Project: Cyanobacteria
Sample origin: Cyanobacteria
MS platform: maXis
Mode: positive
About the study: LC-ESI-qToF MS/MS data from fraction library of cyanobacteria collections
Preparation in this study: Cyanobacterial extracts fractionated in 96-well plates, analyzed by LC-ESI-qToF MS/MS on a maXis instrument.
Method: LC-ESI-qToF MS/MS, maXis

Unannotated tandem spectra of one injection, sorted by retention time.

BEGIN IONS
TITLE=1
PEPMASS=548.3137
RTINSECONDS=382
191.037 35
247.206 38
292.077 34
445.200 39
464.209 35
528.286 48
529.367 75
530.368 35
546.288 100
546.404 50
END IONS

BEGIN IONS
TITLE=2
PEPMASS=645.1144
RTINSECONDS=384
408.102 60
409.107 28
410.096 23
411.108 11
537.092 12
539.089 9
609.132 12
611.148 9
643.099 17
645.122 100
END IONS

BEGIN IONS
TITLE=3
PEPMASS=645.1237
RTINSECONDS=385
224.036 31
408.100 91
409.104 21
410.099 41
411.100 11
537.085 19
609.142 31
610.151 12
643.114 13
645.122 100
END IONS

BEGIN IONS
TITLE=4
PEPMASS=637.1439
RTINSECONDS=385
264.030 68
331.225 38
360.126 63
396.107 17
418.132 17
601.169 20
602.162 17
633.392 14
635.113 15
637.140 100
END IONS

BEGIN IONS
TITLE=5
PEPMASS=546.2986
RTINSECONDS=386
358.153 2
390.181 2
496.257 4
497.259 1
498.256 1
528.285 10
529.288 4
530.283 4
544.288 2
546.297 100
END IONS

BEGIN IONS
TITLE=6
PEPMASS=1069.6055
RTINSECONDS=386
528.285 5
529.286 4
546.296 100
547.299 29
548.294 34
549.295 10
END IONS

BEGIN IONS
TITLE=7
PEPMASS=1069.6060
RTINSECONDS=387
546.296 100
547.298 32
548.294 36
549.295 8
END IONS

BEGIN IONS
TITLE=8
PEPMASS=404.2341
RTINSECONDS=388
124.119 7
167.079 7
188.157 7
235.003 8
282.132 7
329.236 15
342.240 7
384.251 7
390.270 7
404.231 100
END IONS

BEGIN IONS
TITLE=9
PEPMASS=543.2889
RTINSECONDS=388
358.154 20
359.154 4
390.179 20
458.243 4
496.258 15
497.257 3
528.285 100
529.288 24
543.284 4
END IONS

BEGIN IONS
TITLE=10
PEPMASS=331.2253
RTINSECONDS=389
329.245 70
331.225 100
END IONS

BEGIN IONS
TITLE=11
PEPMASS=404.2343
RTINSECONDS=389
109.098 5
242.197 4
257.167 5
297.143 4
329.246 7
364.171 4
365.218 4
382.774 4
402.267 4
404.231 100
END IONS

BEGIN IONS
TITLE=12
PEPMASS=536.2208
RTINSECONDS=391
125.101 8
129.070 9
133.108 11
184.087 8
233.082 9
309.237 8
353.237 10
374.151 9
504.375 8
536.218 100
END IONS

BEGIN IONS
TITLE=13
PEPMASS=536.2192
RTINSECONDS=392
109.069 10
135.046 11
254.081 11
263.128 12
327.145 11
361.283 10
367.139 11
385.129 11
509.734 11
536.214 100
END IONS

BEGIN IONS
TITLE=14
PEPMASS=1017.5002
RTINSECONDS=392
520.243 100
521.246 28
522.242 34
523.243 10
END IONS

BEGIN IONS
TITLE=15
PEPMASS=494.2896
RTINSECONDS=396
194.069 12
216.098 15
232.097 13
236.097 15
276.122 100
277.122 16
462.262 15
466.231 19
477.285 16
494.285 94
END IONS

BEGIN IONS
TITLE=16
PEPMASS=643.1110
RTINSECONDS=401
236.035 44
394.083 56
396.079 11
563.141 10
607.129 12
608.129 12
609.130 12
639.420 10
641.421 11
643.106 100
END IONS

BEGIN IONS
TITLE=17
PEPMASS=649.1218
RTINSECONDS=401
164.015 19
166.031 34
182.027 100
183.029 14
184.041 35
200.039 18
589.098 32
591.092 15
646.102 14
649.122 54
END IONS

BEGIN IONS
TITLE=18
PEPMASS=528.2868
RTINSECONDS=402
133.098 3
175.097 3
222.144 3
224.162 2
330.172 3
423.676 3
487.335 2
520.761 3
525.284 5
528.284 100
END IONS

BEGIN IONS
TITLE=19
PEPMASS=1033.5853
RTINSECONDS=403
528.285 100
529.288 32
530.281 33
531.285 9
END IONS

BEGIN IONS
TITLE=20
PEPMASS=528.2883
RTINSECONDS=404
525.776 1
528.285 100
END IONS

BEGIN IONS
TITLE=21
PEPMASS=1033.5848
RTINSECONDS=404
528.285 100
529.288 30
530.283 31
531.286 8
END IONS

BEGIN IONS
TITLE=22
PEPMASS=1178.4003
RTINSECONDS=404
635.126 53
636.129 14
637.120 19
638.124 7
671.102 100
672.105 34
673.098 75
674.101 28
675.098 20
676.091 5
END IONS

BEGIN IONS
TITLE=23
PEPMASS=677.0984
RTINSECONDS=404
264.029 62
265.033 21
394.082 30
396.080 47
636.129 23
637.126 41
639.119 24
673.097 100
674.100 87
675.096 96
END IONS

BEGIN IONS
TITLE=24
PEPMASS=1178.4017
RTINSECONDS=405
528.287 6
635.123 40
636.127 13
637.124 29
638.131 8
671.102 100
672.102 32
673.099 81
674.100 32
675.100 22
END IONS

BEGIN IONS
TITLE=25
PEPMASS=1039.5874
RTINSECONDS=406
528.284 85
529.287 60
530.283 100
531.286 45
532.286 12
END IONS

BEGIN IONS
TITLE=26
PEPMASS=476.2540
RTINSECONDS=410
145.071 8
292.903 9
339.158 8
414.303 17
415.308 10
416.236 15
473.342 17
474.302 10
474.336 10
476.253 100
END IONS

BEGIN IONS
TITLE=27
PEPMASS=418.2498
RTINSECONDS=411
121.113 4
122.092 5
189.168 5
190.078 5
328.244 5
340.167 5
392.172 5
395.209 5
416.239 5
418.248 100
END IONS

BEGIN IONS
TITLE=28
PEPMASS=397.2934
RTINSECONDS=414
113.019 10
125.096 7
156.075 14
185.073 6
197.075 7
211.092 5
260.210 6
321.241 5
379.283 11
397.291 100
END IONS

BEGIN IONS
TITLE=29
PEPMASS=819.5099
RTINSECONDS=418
418.248 56
419.252 34
420.247 100
421.249 42
422.251 5
END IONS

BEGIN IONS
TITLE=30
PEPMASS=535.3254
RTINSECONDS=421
98.977 6
127.077 6
285.882 6
401.265 20
402.269 7
451.200 6
480.208 11
480.239 10
533.303 8
535.323 100
END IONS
